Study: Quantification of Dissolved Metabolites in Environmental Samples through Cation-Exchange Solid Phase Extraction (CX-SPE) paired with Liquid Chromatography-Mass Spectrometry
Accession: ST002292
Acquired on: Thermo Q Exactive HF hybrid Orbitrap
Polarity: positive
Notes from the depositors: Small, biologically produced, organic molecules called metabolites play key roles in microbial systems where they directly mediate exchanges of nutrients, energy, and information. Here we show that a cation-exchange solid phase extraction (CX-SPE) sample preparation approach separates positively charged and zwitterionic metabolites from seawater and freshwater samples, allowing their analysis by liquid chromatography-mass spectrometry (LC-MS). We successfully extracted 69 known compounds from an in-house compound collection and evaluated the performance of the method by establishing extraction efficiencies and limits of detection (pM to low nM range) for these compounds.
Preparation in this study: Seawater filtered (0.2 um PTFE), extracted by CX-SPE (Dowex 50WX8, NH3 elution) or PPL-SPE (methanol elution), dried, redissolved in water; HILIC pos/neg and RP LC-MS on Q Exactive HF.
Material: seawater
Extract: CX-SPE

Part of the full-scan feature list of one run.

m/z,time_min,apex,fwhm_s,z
150.091,9.82,1.8e4,15,-
155.082,9.82,1.6e4,11,-
506.040,9.82,1.4e4,10,-
407.050,9.84,1.8e4,17,-
350.612,9.84,1.7e4,10,-
412.390,9.85,9.2e4,4,-
160.108,9.85,4.1e4,15,-
148.112,9.85,1.8e4,48,-
613.245,9.85,1.5e4,7,-
401.207,9.85,1.5e4,6,-
587.248,9.85,1.5e4,12,-
157.134,9.85,1.4e4,9,-
114.055,9.87,1.4e4,9,-
149.060,9.88,2.1e4,49,-
103.956,9.88,2.0e4,40,-
173.071,9.88,1.8e4,27,-
140.071,9.88,1.7e4,7,-
158.118,9.88,1.7e4,35,-
397.398,9.88,1.6e4,34,-
316.015,9.88,1.6e4,11,-
485.135,9.88,1.5e4,10,-
111.017,9.90,2.4e4,9,-
172.097,9.90,1.7e4,6,-
203.053,9.90,1.4e4,8,-
164.107,9.91,1.7e4,18,-
164.093,9.91,1.6e4,11,-
127.050,9.91,1.4e4,7,-
151.062,9.93,3.3e4,11,-
434.039,9.93,1.7e4,18,-
68.050,9.95,1.7e4,24,-
515.988,9.96,1.8e4,21,-
230.150,9.96,1.7e4,11,-
153.102,9.96,1.6e4,13,-
187.144,9.99,3.9e4,32,-
121.029,9.99,2.4e4,126,-
487.079,9.99,2.2e4,7,-
490.710,9.99,1.9e4,10,-
180.109,9.99,1.9e4,44,-
317.171,9.99,1.7e4,27,-
198.186,9.99,1.7e4,19,-
425.179,9.99,1.6e4,9,-
470.207,9.99,1.5e4,12,-
275.991,10.01,3.2e4,9,-
540.231,10.01,2.0e4,43,-
157.134,10.01,1.7e4,6,-
169.097,10.01,1.5e4,7,-
105.045,10.03,8.6e4,34,-
138.055,10.03,1.6e4,11,-
102.055,10.04,3.5e4,34,-
135.047,10.04,2.1e4,11,-
85.051,10.04,1.7e4,22,-
249.124,10.04,1.7e4,16,-
272.152,10.04,1.5e4,19,-
134.097,10.04,1.5e4,7,-
112.062,10.06,4.1e4,21,-
369.101,10.06,2.5e4,27,-
266.173,10.06,2.3e4,178,-
229.072,10.06,1.9e4,14,-
144.081,10.06,1.8e4,14,-
174.112,10.06,1.6e4,39,-
140.144,10.06,1.4e4,9,-
318.300,10.06,1.4e4,7,-
160.133,10.07,2.6e4,14,-
128.057,10.07,2.3e4,22,-
98.097,10.07,1.9e4,10,-
120.081,10.07,1.8e4,27,-
101.080,10.07,1.4e4,12,-
156.052,10.09,3.6e4,8,-
146.118,10.09,3.4e4,91,-
126.077,10.09,2.8e4,4,-
123.081,10.09,2.0e4,84,-
136.076,10.09,2.0e4,15,-
98.985,10.09,1.9e4,22,-
224.092,10.09,1.9e4,11,-
525.106,10.09,1.6e4,7,-
215.088,10.09,1.4e4,8,-
448.164,10.11,1.8e4,11,-
229.199,10.11,1.8e4,26,-
172.097,10.11,1.6e4,7,-
113.046,10.11,1.6e4,8,-
126.086,10.11,1.4e4,15,-
596.186,10.12,2.2e4,11,-
415.132,10.12,2.1e4,11,-
304.176,10.12,1.6e4,17,-
129.041,10.14,2.9e4,13,-
140.057,10.14,2.9e4,194,-
181.097,10.14,1.8e4,24,-
100.051,10.14,1.6e4,13,-
67.030,10.14,1.6e4,28,-
284.161,10.14,1.5e4,22,-
135.055,10.14,1.4e4,10,-
111.081,10.14,1.4e4,14,-
152.029,10.15,5.7e4,12,-
106.053,10.15,5.4e4,6,-
406.203,10.15,3.5e4,152,-
416.373,10.15,1.7e4,15,-
77.039,10.15,1.6e4,27,-
137.071,10.15,1.5e4,16,-
100.040,10.15,1.5e4,41,-
505.221,10.15,1.5e4,8,-
174.011,10.17,9.4e4,11,-
385.099,10.17,5.4e4,12,-
239.026,10.17,2.8e4,15,-
475.705,10.17,2.5e4,20,-
122.060,10.17,1.9e4,24,-
156.102,10.17,1.8e4,24,-
86.097,10.17,1.8e4,19,-
574.205,10.17,1.8e4,8,-
245.150,10.17,1.4e4,9,-
202.108,10.17,1.4e4,10,-
242.223,10.18,2.8e4,42,-
587.249,10.18,1.8e4,22,-
185.129,10.18,1.5e4,24,-
127.062,10.18,1.4e4,8,-
156.991,10.20,1.7e4,9,-
185.065,10.22,2.3e4,11,-
162.076,10.22,2.2e4,25,-
261.121,10.22,1.8e4,20,-
84.081,10.22,1.8e4,70,-
229.199,10.22,1.7e4,9,-
169.097,10.22,1.5e4,8,-
220.133,10.22,1.4e4,12,-
506.040,10.22,1.4e4,8,-
353.042,10.25,2.2e4,6,-
302.306,10.25,1.9e4,10,-
61.042,10.25,1.8e4,17,-
399.347,10.26,3.2e4,34,-
397.974,10.26,1.9e4,25,-
131.163,10.26,1.6e4,9,-
97.065,10.26,1.6e4,9,-
140.107,10.26,1.3e4,9,-
164.092,10.28,6.5e4,11,-
407.050,10.28,1.7e4,13,-
379.592,10.28,1.5e4,11,-
226.108,10.28,1.5e4,11,-
108.045,10.30,1.6e4,28,-
212.164,10.30,1.4e4,12,-
170.097,10.31,1.6e4,8,-
106.053,10.33,4.3e4,19,-
154.086,10.33,1.7e4,24,-
173.071,10.33,1.6e4,16,-
434.039,10.33,1.4e4,9,-
134.081,10.34,4.0e4,15,-
128.071,10.34,1.8e4,108,-
96.058,10.34,1.4e4,5,-
112.040,10.36,2.2e4,33,-
211.293,10.36,1.8e4,32,-
525.106,10.36,1.7e4,10,-
150.113,10.36,1.6e4,34,-
576.193,10.38,2.0e4,31,-
166.975,10.39,8.4e4,210,-
447.692,10.39,6.7e4,93,-
217.107,10.39,1.7e4,51,-
114.067,10.41,8.6e4,4,-
149.082,10.41,7.7e4,5,-
100.051,10.41,7.4e4,7,-
139.087,10.41,6.9e4,4,-
381.110,10.41,6.8e4,4,-
141.114,10.41,6.7e4,4,-
141.102,10.41,6.3e4,7,-
138.066,10.41,6.0e4,10,-
158.093,10.41,5.9e4,8,-
175.098,10.41,5.8e4,4,-
143.118,10.41,5.7e4,15,-
177.114,10.41,5.5e4,4,-
144.077,10.41,5.2e4,9,-
124.100,10.41,5.2e4,3,-
220.119,10.41,5.1e4,3,-
184.108,10.41,5.0e4,6,-
160.108,10.41,5.0e4,4,-
153.077,10.41,4.9e4,8,-
204.124,10.41,4.4e4,6,-
207.124,10.41,4.4e4,7,-
193.109,10.41,4.3e4,4,-
141.066,10.41,4.0e4,10,-
202.108,10.41,3.9e4,8,-
161.092,10.41,3.8e4,8,-
180.113,10.41,3.7e4,7,-
206.103,10.41,3.7e4,9,-
153.102,10.41,3.6e4,10,-
159.113,10.41,3.6e4,13,-
132.077,10.41,3.4e4,14,-
222.134,10.41,3.4e4,10,-
164.118,10.41,3.2e4,5,-
100.040,10.41,3.0e4,25,-
162.103,10.41,2.9e4,37,-
127.050,10.41,2.8e4,14,-
245.150,10.41,2.7e4,10,-
218.103,10.41,2.7e4,3,-
189.087,10.41,2.4e4,16,-
173.092,10.41,2.4e4,98,-
137.071,10.41,2.4e4,74,-
234.135,10.41,2.3e4,8,-
137.107,10.41,2.3e4,70,-
127.062,10.41,2.2e4,10,-
146.081,10.41,2.0e4,12,-
298.177,10.41,2.0e4,10,-
135.055,10.41,2.0e4,10,-
169.097,10.41,1.9e4,43,-
108.081,10.41,1.9e4,125,-
